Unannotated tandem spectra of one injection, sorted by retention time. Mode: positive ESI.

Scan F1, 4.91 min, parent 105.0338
{105.035, 100}  {105.066, 14}

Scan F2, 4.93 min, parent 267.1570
{83.050, 23}  {119.083, 18}  {121.099, 16}  {174.110, 16}  {177.134, 15}  {233.188, 17}  {249.118, 16}  {249.137, 16}  {251.198, 18}  {267.154, 100}

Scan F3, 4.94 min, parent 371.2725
{147.122, 19}  {165.128, 18}  {179.140, 19}  {219.086, 19}  {229.143, 37}  {277.214, 23}  {351.247, 32}  {369.231, 32}  {369.268, 30}  {371.269, 100}

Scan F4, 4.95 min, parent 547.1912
{233.034, 2}  {233.076, 18}  {335.103, 2}  {336.972, 2}  {337.104, 100}  {338.109, 24}  {339.069, 2}  {339.112, 2}  {545.268, 3}  {545.344, 13}

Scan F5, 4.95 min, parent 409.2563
{164.120, 10}  {215.149, 9}  {219.138, 9}  {319.118, 8}  {339.225, 10}  {381.156, 10}  {393.277, 9}  {407.199, 15}  {407.241, 9}  {409.259, 100}

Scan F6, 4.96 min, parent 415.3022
{171.077, 7}  {229.148, 7}  {259.163, 5}  {263.057, 6}  {397.238, 5}  {399.289, 5}  {413.188, 7}  {413.260, 6}  {413.292, 14}  {415.301, 100}

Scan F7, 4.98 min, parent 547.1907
{233.076, 13}  {307.106, 3}  {335.210, 5}  {336.183, 4}  {337.104, 100}  {337.236, 3}  {338.112, 12}  {339.112, 5}  {545.320, 6}  {545.361, 6}

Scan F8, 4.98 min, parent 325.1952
{97.067, 37}  {125.102, 57}  {136.089, 37}  {139.121, 40}  {189.113, 49}  {193.127, 41}  {289.170, 67}  {290.193, 35}  {307.194, 49}  {325.200, 100}

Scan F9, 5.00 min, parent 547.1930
{178.969, 3}  {233.046, 4}  {233.080, 19}  {241.143, 2}  {307.094, 2}  {335.215, 10}  {337.105, 100}  {338.110, 26}  {431.245, 5}  {545.336, 13}

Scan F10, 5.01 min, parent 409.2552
{143.039, 6}  {187.144, 11}  {191.145, 6}  {211.087, 6}  {321.240, 9}  {368.267, 7}  {375.308, 6}  {392.236, 7}  {407.244, 9}  {409.257, 100}

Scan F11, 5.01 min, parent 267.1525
{141.101, 8}  {147.123, 12}  {163.077, 10}  {171.106, 9}  {173.132, 8}  {179.143, 8}  {181.125, 14}  {209.123, 11}  {265.144, 8}  {267.154, 100}

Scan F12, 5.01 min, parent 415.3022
{81.032, 8}  {217.086, 7}  {260.085, 7}  {284.175, 8}  {295.217, 8}  {352.221, 8}  {413.189, 8}  {413.257, 18}  {413.282, 21}  {415.304, 100}

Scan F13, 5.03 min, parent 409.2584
{109.063, 9}  {151.121, 9}  {191.144, 8}  {261.133, 9}  {267.096, 9}  {269.180, 7}  {287.074, 8}  {308.167, 11}  {407.240, 22}  {409.260, 100}

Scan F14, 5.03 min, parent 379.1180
{145.097, 11}  {167.150, 11}  {193.122, 15}  {195.072, 10}  {291.195, 11}  {297.189, 13}  {377.175, 11}  {377.220, 29}  {377.333, 12}  {379.114, 100}

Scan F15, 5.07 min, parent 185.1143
{85.106, 4}  {89.928, 6}  {97.036, 5}  {141.131, 8}  {144.138, 5}  {145.086, 6}  {167.073, 8}  {169.089, 4}  {185.115, 100}

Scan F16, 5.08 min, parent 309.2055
{95.088, 23}  {139.114, 32}  {149.097, 27}  {165.089, 30}  {231.221, 26}  {257.145, 26}  {275.199, 27}  {291.190, 34}  {293.204, 50}  {309.202, 100}

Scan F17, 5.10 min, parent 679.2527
{335.221, 12}  {336.223, 4}  {337.104, 39}  {337.222, 3}  {338.108, 7}  {353.228, 4}  {365.137, 100}  {366.136, 16}  {367.188, 3}  {677.425, 3}

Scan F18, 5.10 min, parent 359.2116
{105.037, 18}  {149.063, 18}  {163.072, 100}  {164.077, 16}  {187.155, 18}  {191.068, 27}  {277.216, 30}  {357.178, 15}  {357.211, 17}  {359.217, 17}

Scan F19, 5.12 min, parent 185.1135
{85.085, 13}  {96.088, 13}  {177.962, 12}  {185.113, 100}

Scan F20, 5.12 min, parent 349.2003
{140.114, 13}  {151.141, 12}  {174.067, 15}  {203.088, 17}  {203.104, 31}  {275.126, 42}  {277.134, 14}  {331.196, 14}  {347.115, 13}  {349.195, 100}

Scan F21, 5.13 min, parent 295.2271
{107.083, 10}  {165.143, 8}  {177.131, 8}  {189.109, 14}  {259.215, 10}  {261.214, 12}  {276.200, 8}  {277.220, 100}  {279.236, 59}  {293.216, 19}

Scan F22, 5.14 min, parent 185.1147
{85.106, 8}  {99.075, 7}  {127.097, 6}  {127.132, 6}  {127.149, 14}  {149.071, 7}  {149.132, 9}  {151.112, 6}  {168.093, 8}  {185.114, 100}

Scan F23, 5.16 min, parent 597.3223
{181.051, 19}  {233.068, 21}  {249.048, 20}  {283.140, 19}  {337.106, 34}  {361.199, 20}  {409.212, 34}  {437.210, 23}  {594.392, 21}  {595.353, 100}

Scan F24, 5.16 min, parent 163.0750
{105.008, 9}  {105.040, 14}  {106.041, 9}  {107.071, 17}  {119.084, 10}  {163.072, 100}

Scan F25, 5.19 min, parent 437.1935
{95.088, 4}  {181.037, 5}  {209.152, 4}  {285.252, 7}  {337.099, 5}  {419.241, 6}  {435.154, 6}  {435.239, 12}  {435.278, 11}  {437.196, 100}

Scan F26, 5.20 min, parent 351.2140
{97.070, 34}  {113.100, 34}  {139.069, 30}  {142.935, 32}  {228.155, 40}  {287.125, 45}  {306.168, 39}  {311.128, 47}  {332.195, 31}  {349.195, 100}

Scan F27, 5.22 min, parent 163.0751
{105.036, 26}  {107.070, 11}  {108.025, 9}  {163.072, 100}

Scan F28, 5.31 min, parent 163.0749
{105.002, 6}  {105.032, 40}  {107.070, 27}  {161.135, 9}  {163.071, 100}

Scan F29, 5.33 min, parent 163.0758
{89.052, 12}  {105.029, 25}  {107.048, 8}  {107.069, 26}  {119.085, 12}  {135.115, 10}  {145.080, 12}  {163.077, 100}

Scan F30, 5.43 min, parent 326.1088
{105.034, 41}  {106.037, 31}  {113.048, 35}  {141.090, 31}  {149.051, 100}  {170.117, 58}  {181.117, 29}  {223.167, 33}  {225.058, 28}  {307.258, 65}

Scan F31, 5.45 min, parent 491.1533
{105.033, 40}  {149.059, 33}  {160.991, 16}  {267.052, 7}  {285.063, 11}  {334.094, 100}  {335.102, 7}  {371.078, 21}  {389.072, 7}  {475.108, 30}

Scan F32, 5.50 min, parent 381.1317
{97.092, 45}  {149.038, 39}  {157.116, 35}  {198.149, 33}  {206.159, 35}  {209.137, 100}  {314.166, 34}  {334.218, 38}  {379.150, 38}  {379.240, 68}

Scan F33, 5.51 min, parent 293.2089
{95.077, 4}  {133.035, 3}  {135.116, 4}  {161.136, 3}  {170.110, 4}  {178.116, 3}  {275.212, 4}  {277.191, 4}  {277.214, 9}  {293.207, 100}

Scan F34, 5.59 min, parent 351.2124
{123.005, 30}  {179.142, 18}  {233.077, 96}  {234.089, 20}  {239.119, 12}  {261.221, 26}  {267.053, 14}  {277.207, 16}  {349.207, 14}  {351.210, 100}

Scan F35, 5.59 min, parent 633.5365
{149.060, 15}  {263.232, 17}  {279.240, 19}  {281.246, 44}  {297.222, 18}  {299.258, 100}  {300.260, 25}  {317.275, 51}  {320.253, 19}  {337.115, 32}

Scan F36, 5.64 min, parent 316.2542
{105.035, 19}  {141.130, 12}  {149.059, 100}  {150.062, 11}  {173.118, 8}  {261.215, 9}  {279.235, 39}  {280.236, 8}  {297.196, 5}  {297.242, 13}

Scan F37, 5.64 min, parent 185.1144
{116.110, 7}  {125.099, 6}  {181.038, 1}  {185.113, 100}

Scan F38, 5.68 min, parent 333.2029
{99.962, 2}  {105.029, 2}  {149.061, 36}  {150.060, 4}  {173.050, 1}  {254.242, 2}  {277.248, 2}  {279.233, 2}  {280.186, 2}  {333.202, 100}

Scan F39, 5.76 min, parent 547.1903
{233.053, 6}  {233.083, 22}  {234.076, 4}  {256.236, 4}  {335.214, 3}  {336.981, 4}  {337.052, 11}  {337.104, 100}  {338.098, 13}  {545.342, 19}

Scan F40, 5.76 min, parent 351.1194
{119.003, 6}  {119.051, 6}  {152.080, 6}  {165.056, 6}  {184.074, 5}  {211.082, 6}  {238.059, 5}  {347.172, 6}  {349.196, 13}  {351.123, 100}

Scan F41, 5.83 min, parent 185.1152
{113.967, 13}  {149.973, 5}  {169.120, 4}  {185.116, 100}

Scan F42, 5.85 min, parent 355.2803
{111.121, 61}  {139.113, 53}  {167.144, 50}  {203.082, 46}  {245.228, 100}  {263.218, 93}  {319.225, 64}  {345.928, 53}  {353.205, 94}  {353.283, 57}

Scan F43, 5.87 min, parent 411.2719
{255.110, 11}  {295.150, 100}  {296.136, 13}  {296.158, 14}  {298.140, 9}  {310.189, 10}  {325.264, 9}  {387.164, 9}  {391.251, 10}  {411.276, 98}

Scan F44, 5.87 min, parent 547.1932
{233.078, 28}  {261.112, 6}  {337.102, 100}  {337.235, 6}  {338.108, 26}  {339.105, 5}  {389.249, 6}  {403.252, 5}  {545.316, 10}  {545.447, 5}

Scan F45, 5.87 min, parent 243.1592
{109.105, 23}  {183.167, 25}  {228.133, 10}  {243.160, 100}

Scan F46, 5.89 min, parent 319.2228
{201.084, 2}  {215.055, 2}  {221.118, 2}  {262.178, 2}  {278.197, 2}  {301.137, 2}  {301.205, 7}  {302.213, 3}  {317.194, 4}  {319.223, 100}

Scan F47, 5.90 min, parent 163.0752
{105.031, 41}  {163.075, 100}

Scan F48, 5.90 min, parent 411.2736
{84.085, 29}  {169.041, 35}  {242.138, 29}  {269.131, 27}  {281.019, 29}  {281.125, 39}  {295.147, 100}  {295.203, 38}  {371.167, 85}  {409.236, 58}

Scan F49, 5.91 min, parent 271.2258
{111.115, 5}  {175.145, 10}  {207.206, 5}  {217.187, 7}  {223.208, 6}  {225.220, 9}  {235.175, 5}  {235.208, 8}  {252.202, 6}  {271.222, 100}

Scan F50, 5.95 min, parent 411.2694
{141.996, 64}  {169.052, 62}  {188.021, 80}  {221.078, 59}  {255.110, 100}  {257.115, 58}  {266.802, 63}  {371.160, 72}  {372.163, 85}  {391.726, 59}

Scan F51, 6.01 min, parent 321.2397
{79.057, 5}  {133.103, 4}  {163.111, 6}  {211.168, 6}  {255.016, 5}  {265.140, 5}  {286.220, 6}  {319.146, 5}  {319.220, 21}  {321.239, 100}

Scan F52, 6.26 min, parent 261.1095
{81.060, 3}  {95.079, 3}  {151.150, 4}  {163.147, 3}  {179.147, 3}  {179.183, 4}  {220.161, 4}  {243.209, 4}  {245.234, 7}  {261.108, 100}

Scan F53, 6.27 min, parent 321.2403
{107.064, 6}  {149.060, 5}  {151.100, 9}  {165.131, 5}  {241.194, 5}  {275.147, 5}  {303.236, 6}  {319.167, 6}  {319.223, 62}  {321.239, 100}

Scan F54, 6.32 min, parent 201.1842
{145.021, 11}  {163.137, 24}  {201.182, 100}

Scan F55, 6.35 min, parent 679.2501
{337.042, 2}  {337.104, 44}  {338.107, 9}  {339.111, 3}  {365.135, 100}  {366.137, 21}  {676.489, 2}  {677.298, 3}  {677.340, 2}  {677.443, 13}

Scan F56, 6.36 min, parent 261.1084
{183.132, 5}  {187.144, 3}  {197.189, 4}  {227.163, 2}  {245.074, 2}  {245.225, 4}  {259.208, 2}  {261.109, 100}

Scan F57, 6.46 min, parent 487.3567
{89.060, 3}  {133.084, 3}  {177.111, 2}  {271.261, 2}  {289.158, 2}  {333.192, 3}  {481.268, 1}  {485.272, 2}  {485.350, 12}  {487.358, 100}

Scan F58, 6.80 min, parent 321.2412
{145.082, 6}  {264.225, 5}  {279.205, 7}  {281.258, 8}  {282.270, 2}  {303.222, 14}  {319.206, 6}  {321.246, 100}

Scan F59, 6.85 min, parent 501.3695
{209.124, 2}  {247.237, 2}  {260.108, 2}  {261.112, 2}  {275.096, 2}  {303.206, 2}  {443.303, 2}  {499.051, 2}  {499.339, 5}  {501.372, 100}

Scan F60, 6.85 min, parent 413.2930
{91.060, 54}  {199.117, 41}  {207.155, 34}  {231.217, 38}  {241.160, 32}  {279.219, 34}  {296.224, 43}  {337.107, 37}  {353.191, 55}  {411.251, 100}

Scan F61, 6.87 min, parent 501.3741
{133.105, 2}  {165.126, 2}  {261.103, 3}  {266.242, 2}  {311.253, 3}  {411.218, 2}  {448.240, 2}  {485.354, 2}  {499.343, 4}  {501.373, 100}

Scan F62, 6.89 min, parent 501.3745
{133.084, 3}  {141.165, 3}  {236.158, 3}  {261.096, 5}  {281.241, 2}  {371.243, 3}  {443.316, 3}  {499.312, 5}  {499.373, 3}  {501.374, 100}

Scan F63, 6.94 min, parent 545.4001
{233.019, 3}  {233.054, 3}  {233.081, 6}  {261.105, 2}  {311.233, 2}  {337.034, 2}  {337.107, 43}  {338.113, 4}  {543.331, 4}  {545.401, 100}

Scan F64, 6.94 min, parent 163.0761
{104.987, 16}  {105.037, 72}  {135.118, 12}  {163.078, 100}

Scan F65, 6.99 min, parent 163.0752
{105.031, 100}  {163.074, 82}

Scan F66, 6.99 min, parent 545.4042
{83.078, 3}  {233.076, 6}  {267.122, 4}  {337.020, 3}  {337.102, 57}  {338.113, 7}  {507.311, 3}  {542.498, 3}  {543.326, 3}  {545.399, 100}

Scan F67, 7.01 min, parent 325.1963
{93.072, 5}  {111.078, 5}  {155.107, 9}  {193.113, 6}  {239.184, 6}  {247.233, 8}  {255.205, 5}  {279.217, 5}  {279.272, 8}  {325.196, 100}

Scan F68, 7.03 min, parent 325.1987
{125.123, 11}  {149.119, 5}  {163.119, 8}  {177.143, 10}  {181.161, 12}  {207.051, 6}  {265.257, 7}  {307.270, 12}  {308.272, 15}  {325.200, 100}

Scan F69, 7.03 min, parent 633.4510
{323.153, 2}  {333.241, 3}  {337.030, 3}  {337.106, 30}  {429.248, 3}  {630.200, 5}  {631.369, 4}  {631.393, 4}  {631.461, 3}  {633.458, 100}

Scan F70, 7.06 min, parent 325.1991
{147.187, 5}  {163.148, 6}  {247.229, 4}  {270.154, 5}  {273.232, 4}  {283.148, 6}  {289.147, 4}  {307.259, 8}  {323.186, 11}  {325.196, 100}

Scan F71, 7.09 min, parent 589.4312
{249.094, 4}  {259.211, 4}  {310.213, 4}  {337.108, 17}  {347.201, 4}  {379.265, 4}  {381.118, 4}  {531.367, 4}  {587.357, 4}  {589.428, 100}

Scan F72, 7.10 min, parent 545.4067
{233.075, 14}  {241.224, 4}  {314.201, 5}  {337.008, 5}  {337.106, 100}  {338.103, 12}  {369.240, 4}  {543.364, 5}  {543.390, 5}  {545.406, 91}

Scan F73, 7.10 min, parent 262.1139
{109.106, 21}  {176.141, 19}  {262.117, 100}

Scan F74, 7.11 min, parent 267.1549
{93.075, 18}  {209.144, 12}  {223.209, 18}  {233.117, 13}  {249.140, 22}  {267.156, 100}

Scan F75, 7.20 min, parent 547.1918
{141.075, 3}  {209.159, 4}  {233.069, 9}  {234.076, 6}  {261.099, 4}  {319.236, 4}  {337.105, 100}  {338.112, 16}  {545.291, 3}  {545.399, 36}

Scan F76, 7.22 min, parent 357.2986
{109.103, 15}  {121.099, 18}  {151.152, 15}  {247.238, 19}  {265.248, 68}  {266.248, 32}  {339.290, 53}  {355.237, 25}  {355.281, 100}  {357.296, 51}

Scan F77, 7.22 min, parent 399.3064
{165.134, 4}  {224.205, 4}  {264.241, 4}  {289.265, 5}  {337.106, 4}  {346.816, 3}  {379.314, 5}  {381.303, 4}  {397.099, 4}  {399.310, 100}

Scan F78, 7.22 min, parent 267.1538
{95.089, 10}  {97.107, 2}  {107.052, 6}  {157.084, 5}  {209.124, 8}  {216.026, 6}  {249.217, 9}  {265.148, 12}  {265.252, 7}  {267.156, 100}

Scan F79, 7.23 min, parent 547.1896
{215.088, 5}  {233.073, 7}  {261.105, 3}  {267.167, 3}  {337.011, 4}  {337.107, 100}  {338.105, 10}  {545.229, 3}  {545.353, 8}  {545.411, 14}

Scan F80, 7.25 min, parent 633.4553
{283.165, 8}  {306.282, 6}  {319.229, 14}  {337.100, 28}  {338.108, 12}  {396.248, 7}  {631.322, 7}  {631.408, 30}  {631.450, 18}  {633.458, 100}

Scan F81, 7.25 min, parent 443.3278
{139.144, 9}  {153.170, 8}  {233.084, 20}  {241.059, 9}  {425.341, 8}  {426.337, 10}  {427.298, 8}  {427.346, 8}  {441.323, 15}  {443.333, 100}

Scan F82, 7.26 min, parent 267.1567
{195.136, 62}  {223.188, 70}  {249.153, 74}  {251.170, 79}  {262.048, 100}

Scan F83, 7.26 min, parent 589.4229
{201.093, 5}  {255.211, 4}  {257.205, 4}  {263.234, 4}  {269.242, 5}  {411.363, 11}  {465.218, 5}  {571.399, 7}  {587.406, 7}  {589.428, 100}

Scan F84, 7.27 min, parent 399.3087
{173.109, 16}  {229.217, 8}  {256.078, 11}  {293.125, 10}  {337.096, 8}  {338.187, 8}  {379.325, 7}  {383.335, 6}  {397.320, 7}  {399.310, 100}

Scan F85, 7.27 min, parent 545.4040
{139.111, 2}  {211.216, 2}  {221.108, 2}  {233.086, 6}  {234.086, 5}  {293.218, 2}  {337.103, 43}  {338.109, 5}  {506.274, 2}  {545.401, 100}

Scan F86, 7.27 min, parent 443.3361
{121.101, 9}  {163.138, 7}  {167.179, 9}  {173.132, 7}  {183.179, 9}  {201.108, 8}  {205.127, 8}  {233.079, 36}  {288.115, 7}  {443.337, 100}

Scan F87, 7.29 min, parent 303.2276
{145.080, 12}  {207.146, 8}  {265.263, 12}  {303.225, 100}

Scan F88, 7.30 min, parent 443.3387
{169.085, 10}  {233.080, 25}  {259.028, 11}  {333.191, 10}  {381.280, 9}  {389.171, 9}  {410.330, 10}  {441.255, 14}  {441.313, 18}  {443.333, 100}

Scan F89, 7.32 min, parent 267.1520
{109.106, 96}  {127.076, 95}  {243.980, 75}  {249.132, 100}  {249.159, 76}  {250.157, 62}  {265.260, 84}

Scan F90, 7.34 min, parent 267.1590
{126.131, 82}  {182.150, 86}  {197.858, 39}  {209.116, 100}  {233.223, 88}  {265.104, 96}

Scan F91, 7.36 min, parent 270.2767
{109.109, 15}  {228.828, 3}  {235.175, 13}  {253.210, 13}  {270.277, 100}

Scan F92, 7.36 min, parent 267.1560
{97.104, 8}  {173.095, 11}  {249.133, 12}  {265.130, 9}  {267.155, 100}

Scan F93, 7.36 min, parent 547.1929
{233.078, 12}  {234.077, 7}  {337.099, 100}  {338.064, 6}  {338.104, 29}  {545.263, 6}  {545.302, 6}  {545.326, 8}  {545.373, 17}  {545.406, 18}

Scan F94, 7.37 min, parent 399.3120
{163.143, 6}  {189.110, 7}  {257.077, 7}  {339.335, 9}  {341.261, 8}  {382.307, 9}  {382.360, 8}  {397.298, 15}  {397.378, 7}  {399.310, 100}

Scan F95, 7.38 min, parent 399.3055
{173.112, 8}  {185.094, 10}  {201.163, 13}  {215.030, 9}  {299.240, 15}  {351.288, 7}  {385.336, 8}  {397.219, 9}  {397.323, 13}  {399.310, 100}

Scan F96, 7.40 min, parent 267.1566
{97.068, 9}  {111.104, 13}  {129.095, 9}  {167.145, 9}  {173.172, 10}  {177.159, 8}  {185.154, 7}  {185.193, 7}  {251.210, 8}  {267.153, 100}

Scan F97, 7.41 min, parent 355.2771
{101.049, 9}  {222.060, 14}  {314.274, 9}  {331.246, 9}  {331.306, 21}  {332.315, 12}  {339.278, 10}  {353.279, 14}  {353.304, 14}  {355.277, 100}

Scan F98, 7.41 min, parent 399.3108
{95.081, 6}  {162.125, 10}  {223.136, 8}  {229.163, 12}  {312.232, 6}  {318.981, 6}  {333.188, 9}  {397.324, 12}  {397.377, 8}  {399.306, 100}

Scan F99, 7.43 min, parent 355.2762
{99.064, 75}  {111.042, 58}  {181.200, 56}  {195.200, 50}  {205.102, 45}  {265.223, 42}  {331.263, 100}  {349.344, 48}  {353.224, 50}  {353.274, 72}

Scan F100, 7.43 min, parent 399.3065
{109.104, 59}  {125.095, 66}  {209.150, 81}  {239.239, 63}  {337.120, 64}  {368.033, 67}  {377.115, 61}  {383.308, 93}  {397.254, 100}  {397.291, 70}

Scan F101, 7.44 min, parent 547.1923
{143.068, 6}  {233.075, 16}  {261.111, 5}  {337.104, 100}  {338.078, 7}  {338.114, 11}  {510.384, 5}  {531.381, 4}  {545.325, 9}  {545.411, 4}

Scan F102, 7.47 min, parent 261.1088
{99.079, 1}  {217.193, 1}  {261.107, 100}

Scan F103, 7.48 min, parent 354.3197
{99.064, 50}  {123.122, 42}  {189.109, 47}  {313.272, 39}  {313.291, 47}  {321.271, 39}  {331.288, 55}  {336.205, 39}  {336.314, 40}  {354.323, 100}

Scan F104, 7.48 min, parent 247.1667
{124.088, 100}  {247.169, 67}

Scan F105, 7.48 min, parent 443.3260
{99.081, 11}  {155.105, 14}  {159.114, 10}  {205.203, 15}  {233.076, 22}  {427.355, 12}  {441.275, 9}  {441.320, 34}  {441.383, 9}  {443.327, 100}

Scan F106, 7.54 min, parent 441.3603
{121.097, 40}  {125.094, 42}  {135.117, 40}  {189.110, 43}  {189.173, 41}  {231.182, 58}  {233.084, 100}  {279.202, 48}  {423.358, 77}  {424.382, 52}

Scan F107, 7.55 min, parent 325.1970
{177.161, 11}  {224.158, 9}  {225.036, 11}  {269.150, 9}  {280.221, 9}  {293.215, 7}  {297.241, 12}  {305.240, 11}  {307.154, 12}  {325.199, 100}

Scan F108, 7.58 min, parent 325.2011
{259.962, 2}  {270.128, 3}  {278.210, 2}  {283.194, 1}  {292.290, 3}  {303.141, 5}  {323.158, 3}  {323.243, 3}  {323.662, 2}  {325.198, 100}

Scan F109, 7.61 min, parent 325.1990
{112.073, 9}  {145.105, 7}  {183.098, 9}  {189.113, 9}  {199.055, 7}  {215.132, 6}  {237.015, 7}  {241.220, 6}  {305.190, 6}  {325.200, 100}

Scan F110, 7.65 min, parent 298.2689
{109.105, 21}  {139.152, 24}  {177.168, 19}  {179.138, 19}  {239.236, 50}  {240.232, 36}  {247.222, 20}  {257.245, 100}  {275.271, 26}  {279.234, 43}

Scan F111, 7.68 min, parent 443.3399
{133.080, 54}  {176.110, 62}  {177.179, 58}  {179.143, 100}  {197.083, 57}  {259.245, 60}  {315.089, 70}  {389.166, 70}  {441.286, 75}  {441.396, 75}

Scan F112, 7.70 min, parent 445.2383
{179.063, 19}  {233.075, 23}  {267.231, 13}  {273.186, 16}  {389.168, 19}  {425.347, 13}  {427.358, 36}  {428.363, 20}  {443.332, 100}  {445.236, 62}

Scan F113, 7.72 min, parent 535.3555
{195.039, 5}  {197.068, 7}  {280.274, 5}  {305.227, 5}  {325.190, 5}  {378.255, 5}  {532.385, 6}  {533.313, 9}  {533.383, 19}  {535.359, 100}

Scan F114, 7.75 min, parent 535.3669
{97.100, 17}  {310.221, 18}  {313.268, 18}  {335.224, 20}  {352.357, 16}  {475.315, 15}  {493.349, 16}  {532.381, 31}  {533.387, 19}  {535.371, 100}

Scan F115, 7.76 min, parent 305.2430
{289.164, 10}  {305.245, 100}

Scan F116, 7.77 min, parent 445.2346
{225.166, 20}  {269.193, 21}  {287.200, 29}  {303.230, 31}  {315.092, 29}  {409.352, 49}  {427.353, 38}  {428.353, 50}  {443.330, 100}  {445.233, 57}

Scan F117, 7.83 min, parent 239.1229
{105.039, 7}  {163.073, 100}  {164.065, 11}  {164.082, 14}  {181.106, 5}  {220.172, 13}

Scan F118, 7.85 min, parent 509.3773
{97.098, 11}  {109.099, 14}  {121.105, 12}  {135.126, 13}  {190.117, 13}  {192.181, 12}  {265.243, 12}  {377.298, 13}  {506.257, 12}  {509.374, 100}

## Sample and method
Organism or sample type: Homo sapiens
Acquired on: maXis
Treatment: decomposition of donor body outdoors
Extract: 80% methanol
Material: skin swab
Clinical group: deceased
Method: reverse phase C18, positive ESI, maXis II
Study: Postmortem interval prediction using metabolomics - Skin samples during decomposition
